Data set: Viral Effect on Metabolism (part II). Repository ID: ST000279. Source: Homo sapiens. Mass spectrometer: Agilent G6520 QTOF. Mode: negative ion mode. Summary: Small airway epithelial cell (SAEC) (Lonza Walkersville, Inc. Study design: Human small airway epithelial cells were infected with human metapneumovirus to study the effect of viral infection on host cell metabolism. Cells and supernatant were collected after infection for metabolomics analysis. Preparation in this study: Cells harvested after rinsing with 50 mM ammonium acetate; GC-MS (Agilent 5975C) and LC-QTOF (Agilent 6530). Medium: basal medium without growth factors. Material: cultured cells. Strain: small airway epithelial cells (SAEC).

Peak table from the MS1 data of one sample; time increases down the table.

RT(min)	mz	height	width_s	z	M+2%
9.57	96.922	1.2e3	42	-	-
9.59	1168.955	2.2e3	58	1	-
9.59	590.834	1.9e3	46	-	-
9.59	415.964	1.4e3	55	-	-
9.59	1167.960	1.2e3	56	-	-
9.59	210.842	1.2e3	25	-	-
9.59	253.030	1.2e3	10	-	-
9.59	326.760	1.2e3	9	-	-
9.59	470.251	1.1e3	40	-	-
9.59	328.754	1.1e3	32	-	-
9.59	115.074	1.1e3	53	-	-
9.59	276.049	1.1e3	40	-	-
9.61	218.103	3.5e3	55	-	-
9.61	964.834	3.0e3	50	-	-
9.61	435.006	2.2e3	69	-	-
9.61	518.182	1.5e3	61	-	-
9.61	326.757	1.2e3	18	-	-
9.62	266.803	3.3e3	45	-	-
9.62	411.968	3.3e3	60	-	-
9.62	231.062	2.8e3	48	-	-
9.62	729.239	2.5e3	64	1	-
9.62	416.962	1.8e3	53	-	-
9.62	1105.003	1.8e3	64	-	-
9.62	1007.058	1.1e3	71	-	-
9.62	996.542	1.1e3	38	-	-
9.64	618.085	1.8e3	76	-	-
9.64	199.804	1.6e3	53	-	-
9.64	447.179	1.6e3	54	-	-
9.64	760.715	1.5e3	48	-	-
9.64	642.800	1.5e3	38	-	-
9.64	457.151	1.4e3	51	-	-
9.64	1024.790	1.3e3	47	-	-
9.64	494.963	1.3e3	34	-	-
9.64	420.092	1.3e3	19	-	-
9.64	210.840	1.2e3	13	-	-
9.66	413.966	3.4e3	54	-	-
9.66	152.883	2.9e3	48	-	-
9.66	532.875	2.2e3	53	-	-
9.66	706.750	1.9e3	41	-	-
9.66	1110.996	1.9e3	64	-	-
9.66	764.708	1.6e3	41	-	-
9.66	1108.003	1.3e3	73	-	-
9.66	845.157	1.3e3	51	-	-
9.67	732.004	3.3e3	71	-	-
9.67	906.875	3.3e3	51	1	-
9.67	966.832	2.3e3	49	-	-
9.67	902.881	1.5e3	55	-	-
9.67	390.827	1.1e3	8	-	-
9.69	1047.045	3.1e3	74	-	-
9.69	962.838	2.7e3	50	-	-
9.69	648.791	2.0e3	44	-	-
9.69	1196.667	1.5e3	45	-	-
9.69	253.071	1.5e3	6	-	-
9.69	1052.042	1.4e3	74	-	-
9.69	520.163	1.1e3	10	-	-
9.71	644.797	3.3e3	46	-	-
9.71	1108.999	3.3e3	77	1	-
9.71	646.794	3.1e3	44	-	-
9.71	1164.960	2.9e3	59	-	-
9.71	702.755	2.1e3	43	-	-
9.71	451.160	1.8e3	83	-	-
9.71	1198.666	1.6e3	45	-	-
9.71	744.970	1.4e3	79	-	-
9.71	154.880	1.1e3	36	-	-
9.71	458.978	1.1e3	8	-	-
9.72	1166.957	3.2e3	58	-	-
9.72	704.753	2.3e3	44	-	-
9.72	990.089	1.9e3	78	-	-
9.72	305.022	1.8e3	6	-	-
9.72	762.712	1.8e3	42	-	-
9.72	847.923	1.4e3	61	-	-
9.72	506.028	1.3e3	33	-	-
9.72	691.983	1.2e3	12	-	-
9.72	316.064	1.1e3	21	-	-
9.74	676.043	2.7e3	67	-	-
9.74	270.976	1.9e3	42	-	-
9.74	368.982	1.9e3	48	-	-
9.74	1022.793	1.4e3	51	-	-
9.74	326.759	1.4e3	11	-	-
9.74	1020.796	1.3e3	55	-	-
9.76	270.797	3.3e3	41	-	-
9.76	904.879	3.3e3	54	-	-
9.76	559.125	3.3e3	81	-	-
9.76	844.926	3.0e3	60	-	-
9.76	150.886	3.0e3	49	-	-
9.76	789.964	2.0e3	61	-	-
9.76	134.898	1.5e3	12	-	-
9.76	251.066	1.2e3	11	-	-
9.77	850.914	2.5e3	55	-	-
9.77	471.924	2.5e3	51	-	-
9.77	235.072	2.2e3	11	-	-
9.77	1053.037	1.8e3	77	-	-
9.77	590.253	1.3e3	81	-	-
9.77	1165.963	1.3e3	55	-	-
9.77	535.170	1.2e3	7	-	-
9.79	474.918	3.0e3	44	-	-
9.79	263.053	2.4e3	65	-	-
9.79	305.027	2.0e3	8	-	-
9.79	746.977	1.4e3	57	-	-
9.79	544.853	1.2e3	32	-	-
9.81	792.956	2.5e3	59	-	-
9.81	908.873	2.2e3	52	-	-
9.81	322.076	1.9e3	13	-	-
9.81	791.960	1.6e3	57	-	-
9.81	849.920	1.5e3	57	-	-
9.81	146.047	1.3e3	17	-	-
9.81	960.840	1.1e3	50	-	-
9.81	524.297	1.1e3	20	-	-
9.82	734.002	1.7e3	77	-	-
9.82	968.831	1.3e3	51	-	-
9.82	529.884	1.1e3	18	-	-
9.82	164.835	1.1e3	36	-	-
9.84	160.842	3.0e3	59	-	-
9.84	187.991	2.2e3	50	-	-
9.84	388.822	1.1e3	34	-	-
9.86	428.936	1.7e3	31	-	-
9.86	387.054	1.2e3	24	-	-
9.86	329.090	1.2e3	33	-	-
9.87	217.081	2.7e3	15	-	-
9.87	992.087	2.5e3	75	-	-
9.87	734.997	2.4e3	67	-	-
9.87	405.070	2.3e3	37	-	-
9.87	486.895	1.6e3	58	-	-
9.87	308.084	1.5e3	32	-	-
9.87	687.019	1.5e3	78	-	-
9.87	455.175	1.2e3	14	-	-
9.87	134.900	1.1e3	8	-	-
9.87	210.843	1.1e3	5	-	-
9.87	506.030	1.1e3	16	-	-
9.89	162.839	2.8e3	103	-	-
9.89	571.101	2.5e3	82	-	-
9.89	370.980	1.4e3	34	-	-
9.89	550.866	1.1e3	18	-	-
9.89	494.899	1.1e3	18	-	-
9.91	730.008	2.3e3	70	-	-
9.91	1194.209	2.2e3	76	-	-
9.91	629.061	2.1e3	51	-	-
9.91	677.039	2.0e3	76	-	-
9.91	251.069	1.8e3	13	-	-
9.91	995.078	1.7e3	76	-	-
9.91	689.017	1.7e3	79	-	-
9.91	178.017	1.4e3	32	-	-
9.92	311.023	3.2e3	80	-	-
9.92	1050.046	1.9e3	76	-	-
9.92	535.166	1.2e3	38	-	-
9.92	804.935	1.1e3	39	-	-
9.92	484.898	1.1e3	48	-	-
9.94	205.018	2.1e3	26	-	-
9.94	313.022	1.9e3	40	-	-
9.94	631.058	1.8e3	80	-	-
9.94	288.988	1.7e3	4	-	-
9.94	891.141	1.2e3	20	-	-
9.96	168.964	1.5e3	9	-	-
9.97	467.017	1.6e3	10	-	-
9.97	168.967	1.4e3	20	-	-
9.97	889.142	1.2e3	77	-	-
9.97	437.006	1.1e3	9	-	-
9.99	1195.203	3.0e3	75	1	28
9.99	831.183	2.1e3	35	-	-
9.99	504.032	1.4e3	55	-	-
9.99	111.006	1.4e3	12	-	-
9.99	487.000	1.3e3	12	-	-
10.01	465.021	2.3e3	12	-	-
10.01	693.027	2.0e3	10	-	-
10.01	695.030	1.9e3	10	-	-
10.01	573.100	1.3e3	79	-	-
10.02	429.044	3.4e3	9	-	-
10.02	446.073	2.5e3	55	-	-
10.02	706.150	1.5e3	17	-	-
10.02	458.978	1.4e3	15	-	-
10.02	752.988	1.3e3	6	-	-
10.02	461.052	1.2e3	32	-	-
10.02	669.139	1.1e3	7	-	-
10.04	193.007	3.4e3	19	-	-
10.04	459.053	3.3e3	14	-	-
10.04	461.116	2.3e3	8	-	-
10.04	667.142	2.2e3	9	-	-
10.04	895.149	2.1e3	7	-	-
10.04	897.157	1.9e3	6	-	-
10.04	359.018	1.9e3	7	-	-
10.04	253.029	1.9e3	18	-	-
10.04	541.057	1.8e3	6	-	-
10.04	955.110	1.3e3	5	-	-
10.04	953.109	1.2e3	7	-	-
10.04	112.986	1.1e3	50	-	-
10.06	393.066	2.4e3	7	-	-
10.06	401.025	2.3e3	6	-	-
10.06	689.124	1.8e3	4	-	-
10.06	513.030	1.4e3	8	-	-
10.06	1155.228	1.2e3	6	-	-
10.06	966.228	1.1e3	21	-	-
10.06	190.994	1.1e3	13	-	-
10.06	1157.240	1.1e3	5	-	-
10.06	719.124	1.1e3	10	-	-
10.07	399.034	3.3e3	16	-	-
10.07	631.166	3.1e3	10	-	-
10.07	637.125	2.8e3	14	1	58
10.07	869.267	1.7e3	9	-	-
10.07	659.114	1.7e3	18	-	-
10.07	713.172	1.6e3	8	-	-
10.07	979.143	1.1e3	5	-	-
10.09	453.089	2.6e3	11	-	-
10.09	1097.272	2.6e3	16	1	-
10.09	663.093	2.0e3	15	-	-
10.09	715.150	1.6e3	8	-	-
10.09	479.187	1.2e3	10	-	-
10.09	775.222	1.1e3	14	-	-
10.11	891.247	1.6e3	7	-	-
10.11	481.032	1.5e3	11	-	-
10.12	253.071	1.8e3	17	-	-
10.12	1181.263	1.6e3	9	1	73
10.12	315.110	1.2e3	31	-	-
10.14	921.221	2.6e3	4	-	-
10.14	923.179	1.6e3	7	-	-
10.14	419.063	1.4e3	7	-	-
10.16	301.093	2.3e3	16	-	-
10.16	693.266	2.0e3	28	-	-
10.16	909.379	1.7e3	25	-	-
10.16	515.162	1.6e3	6	-	-
10.16	236.078	1.3e3	8	-	-
10.16	965.140	1.3e3	12	-	-
10.17	455.167	1.4e3	36	-	-
10.17	731.093	1.1e3	10	-	-
10.19	501.170	3.4e3	46	-	-
10.19	650.300	1.6e3	25	-	-
10.19	715.241	1.1e3	21	-	-
10.19	879.186	1.1e3	10	-	-
10.21	761.249	2.0e3	35	-	-
10.21	582.170	1.4e3	24	-	-
10.21	492.098	1.4e3	10	-	-
10.21	1035.297	1.3e3	11	-	-
10.21	663.380	1.2e3	4	-	-
10.21	691.383	1.2e3	10	-	-
10.22	909.273	1.6e3	12	-	-
10.22	923.166	1.3e3	8	-	-
10.22	731.206	1.2e3	8	-	-
10.22	1003.249	1.2e3	7	-	-
10.22	1049.200	1.1e3	22	-	-
10.22	1126.299	1.1e3	22	-	-
10.24	862.239	2.4e3	25	-	-
10.24	663.171	2.1e3	26	-	-
10.24	1099.320	2.1e3	21	-	-
10.24	522.152	1.6e3	19	-	-
10.24	690.389	1.4e3	21	-	-
10.24	225.080	1.2e3	24	-	-
10.24	968.204	1.2e3	19	-	-
10.24	1181.287	1.1e3	12	-	-
10.24	341.240	1.1e3	12	-	-
10.26	1003.258	1.2e3	14	-	-
10.26	566.109	1.2e3	27	-	-
10.26	617.129	1.1e3	19	-	-
10.27	417.070	1.8e3	30	-	-
10.27	235.181	1.7e3	16	-	-
10.27	795.206	1.6e3	21	-	-
10.27	998.353	1.1e3	22	-	-
10.29	1033.305	3.1e3	28	1	-
10.29	322.091	2.4e3	15	-	-
10.29	744.179	1.7e3	26	-	-
10.29	300.067	1.3e3	15	-	-
10.31	1125.296	2.4e3	25	-	-
10.31	841.250	1.9e3	22	-	-
10.31	515.156	1.7e3	18	-	-
10.31	1100.327	1.1e3	17	1	-
10.32	773.223	3.5e3	31	1	35
10.32	335.068	3.3e3	24	-	-
10.32	1027.221	2.0e3	25	-	-
10.34	921.250	3.2e3	17	-	-
10.34	684.160	2.4e3	29	-	-
10.34	479.182	2.0e3	28	-	-
10.34	514.144	2.0e3	27	-	-
10.34	1121.317	1.7e3	23	-	-
10.34	1169.459	1.1e3	7	-	-
10.34	730.191	1.1e3	16	-	-
10.36	840.255	3.1e3	22	-	-
10.36	943.232	2.6e3	23	1	-
10.36	390.116	2.2e3	34	-	-
10.36	1168.335	2.0e3	21	-	-
10.36	801.215	1.9e3	27	-	-
10.36	250.090	1.1e3	10	-	-
10.37	1146.282	2.1e3	25	-	-
10.37	1035.308	1.4e3	14	-	-
10.37	879.187	1.3e3	12	-	-
10.37	219.082	1.2e3	26	-	-
10.37	1014.236	1.2e3	19	-	-
10.37	947.216	1.2e3	20	-	-
10.39	765.161	2.6e3	28	-	-
10.39	281.098	2.6e3	24	-	-
10.39	247.041	2.4e3	10	-	-
10.39	825.182	1.6e3	21	-	-
10.39	485.099	1.6e3	34	-	-
10.41	535.127	2.4e3	25	-	-
10.41	357.043	1.9e3	10	-	-
10.41	262.073	1.5e3	45	-	-
10.41	1042.317	1.4e3	23	-	-
10.41	456.198	1.3e3	21	-	-
10.42	404.092	1.2e3	14	-	-
10.44	1167.261	3.0e3	24	-	-
10.44	1147.278	1.6e3	26	-	-
10.44	463.068	1.3e3	14	-	-
10.44	152.036	1.2e3	22	-	-
10.44	931.150	1.1e3	27	-	-
10.44	839.453	1.1e3	28	-	-
10.46	470.118	2.9e3	35	-	-
10.46	865.215	2.8e3	27	-	-
10.46	849.145	2.4e3	28	1	-
10.46	930.255	2.4e3	28	1	-
10.46	322.085	2.0e3	7	-	-
10.46	201.029	1.9e3	31	-	-
10.46	258.058	1.7e3	32	-	-
10.46	909.273	1.4e3	6	1	-
10.46	730.388	1.2e3	39	-	-
10.46	923.162	1.2e3	9	-	-
10.46	269.247	1.1e3	47	-	-
10.47	967.196	2.5e3	31	1	39
10.47	275.049	2.5e3	27	-	-
10.47	1189.244	1.7e3	23	-	-
10.47	715.411	1.5e3	23	-	-
10.47	989.182	1.5e3	27	1	-
10.47	1014.213	1.4e3	5	-	-
10.47	754.158	1.3e3	20	-	-
10.47	172.005	1.2e3	19	-	-
10.47	1190.316	1.1e3	20	-	-
10.47	493.121	1.1e3	6	-	-
10.47	641.092	1.1e3	21	-	-
10.47	606.004	1.1e3	10	-	-
10.49	337.052	3.6e3	32	-	-
10.49	729.103	3.1e3	14	1	-
10.49	1013.146	2.6e3	12	-	-
10.49	789.121	2.4e3	29	-	-
10.49	435.123	2.4e3	34	-	-
10.49	492.102	2.3e3	28	-	-
10.49	731.408	2.1e3	29	-	-
10.49	357.039	2.1e3	8	-	-
10.49	692.159	2.0e3	15	-	-
10.49	929.163	1.9e3	15	-	-
10.49	776.141	1.7e3	14	-	-
10.49	871.123	1.4e3	25	-	-
10.49	552.120	1.2e3	32	-	-
10.49	623.138	1.2e3	19	-	-
10.49	441.034	1.1e3	24	-	-
10.49	574.102	1.1e3	20	-	-
10.49	531.213	1.1e3	9	-	-
10.51	688.372	2.4e3	21	-	-
10.51	991.166	2.3e3	14	1	-
10.51	717.400	2.1e3	24	-	-
10.51	865.469	2.0e3	31	-	-
10.51	1035.124	1.8e3	11	-	-
10.51	663.086	1.7e3	12	-	-
10.51	703.380	1.6e3	36	-	-
10.51	647.345	1.5e3	12	-	-
10.51	648.341	1.2e3	12	-	-
10.52	863.492	3.2e3	33	1	-
10.52	587.084	2.8e3	33	-	-
10.52	837.475	2.4e3	33	1	-
10.52	705.389	2.3e3	20	1	-
10.52	663.380	1.9e3	21	-	-
10.52	691.387	1.7e3	13	-	-
10.52	813.084	1.6e3	12	1	-
10.52	745.420	1.6e3	34	1	65
10.52	313.081	1.5e3	24	-	-
10.52	651.039	1.4e3	4	-	-
10.52	523.038	1.4e3	14	-	-
10.52	439.050	1.3e3	31	-	-
10.52	798.123	1.3e3	10	-	-
10.52	835.070	1.2e3	12	-	-
10.52	702.377	1.2e3	32	-	-
10.52	820.453	1.1e3	15	-	-
10.54	359.032	2.3e3	10	-	-
10.54	672.374	1.9e3	17	-	-
10.54	719.395	1.9e3	25	-	-
10.54	635.004	1.9e3	16	-	-
10.54	633.299	1.7e3	31	-	-
10.54	718.391	1.6e3	20	-	-
10.54	674.359	1.6e3	16	-	-
10.54	365.264	1.4e3	42	-	-
10.54	676.352	1.2e3	23	-	-
10.54	717.003	1.2e3	12	-	-
10.54	1119.111	1.1e3	8	-	-
10.54	145.061	1.1e3	14	-	-
10.56	611.044	3.2e3	16	-	-
10.56	569.032	2.7e3	14	-	-
10.56	793.055	2.7e3	11	-	-
10.56	671.066	2.6e3	18	1	-
10.56	704.371	2.4e3	33	-	-
10.56	130.043	2.3e3	42	-	-
10.56	590.254	2.3e3	34	1	-
10.56	422.993	2.2e3	22	-	-
10.56	859.031	2.1e3	12	-	-
10.56	690.390	1.9e3	19	-	-
10.56	693.046	1.7e3	20	-	-
10.56	866.463	1.5e3	10	-	-
10.56	732.415	1.3e3	31	-	-
10.56	754.068	1.3e3	11	-	-
10.56	943.017	1.2e3	8	-	-
10.57	547.211	3.5e3	34	1	25
10.57	411.050	3.3e3	7	-	-
10.57	419.050	2.7e3	28	-	-
10.57	538.044	2.4e3	15	-	-
10.57	518.183	2.1e3	38	-	-
10.57	651.023	1.3e3	4	-	-
